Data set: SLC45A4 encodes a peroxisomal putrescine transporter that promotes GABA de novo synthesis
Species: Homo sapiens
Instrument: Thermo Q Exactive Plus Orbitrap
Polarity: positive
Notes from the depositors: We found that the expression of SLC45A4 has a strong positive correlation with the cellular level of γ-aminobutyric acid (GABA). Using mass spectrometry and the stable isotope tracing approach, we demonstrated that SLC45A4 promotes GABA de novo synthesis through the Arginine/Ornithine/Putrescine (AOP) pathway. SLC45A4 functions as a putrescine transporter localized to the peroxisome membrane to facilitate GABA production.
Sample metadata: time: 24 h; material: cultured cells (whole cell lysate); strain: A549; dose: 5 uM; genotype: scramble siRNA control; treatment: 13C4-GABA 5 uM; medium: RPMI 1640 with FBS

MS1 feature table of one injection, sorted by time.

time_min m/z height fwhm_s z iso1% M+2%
8.86 171.076 6.1e4 8 - - -
8.86 159.185 4.1e4 59 - - -
8.86 152.128 3.8e4 58 - - -
8.87 168.154 2.0e5 15 - - -
8.87 838.120 4.3e4 3 - - -
8.87 419.563 3.7e4 3 - - -
8.87 101.116 3.3e4 85 - - -
8.87 479.326 3.2e4 3 - - -
8.87 211.071 4.9e4 9 - - -
8.87 189.019 4.7e4 19 - - -
8.88 361.183 9.5e4 24 - - -
8.88 115.118 8.0e4 45 - - -
8.88 76.021 4.3e4 4 - - -
8.88 697.084 6.1e4 14 - - -
8.88 178.122 4.6e4 136 - - -
8.88 676.106 4.4e4 9 - - -
8.88 333.072 4.3e4 6 - - -
8.88 386.067 3.7e4 5 - - -
8.88 296.242 3.1e4 17 - - -
8.89 420.278 9.2e4 99 - - -
8.89 449.336 6.1e4 101 - - -
8.89 234.181 4.8e4 23 - - -
8.89 325.096 3.7e4 5 - - -
8.89 91.053 3.5e4 46 - - -
8.90 339.096 1.9e5 9 - - -
8.90 149.013 1.1e5 11 - - -
8.90 349.117 9.4e4 8 - - -
8.90 235.912 5.3e4 8 - - -
8.90 265.177 4.4e4 64 - - -
8.90 333.152 4.1e4 26 - - -
8.90 173.128 3.9e4 492 - - -
8.90 97.076 3.2e4 63 - - -
8.90 316.057 2.2e5 8 - - -
8.90 290.198 1.3e5 7 2 31 -
8.90 288.064 1.2e5 7 - - -
8.90 328.056 1.2e5 6 - - -
8.90 222.112 4.4e4 59 - - -
8.90 315.072 4.4e4 6 - - -
8.90 292.059 4.1e4 11 - - -
8.90 344.031 3.9e4 5 - - -
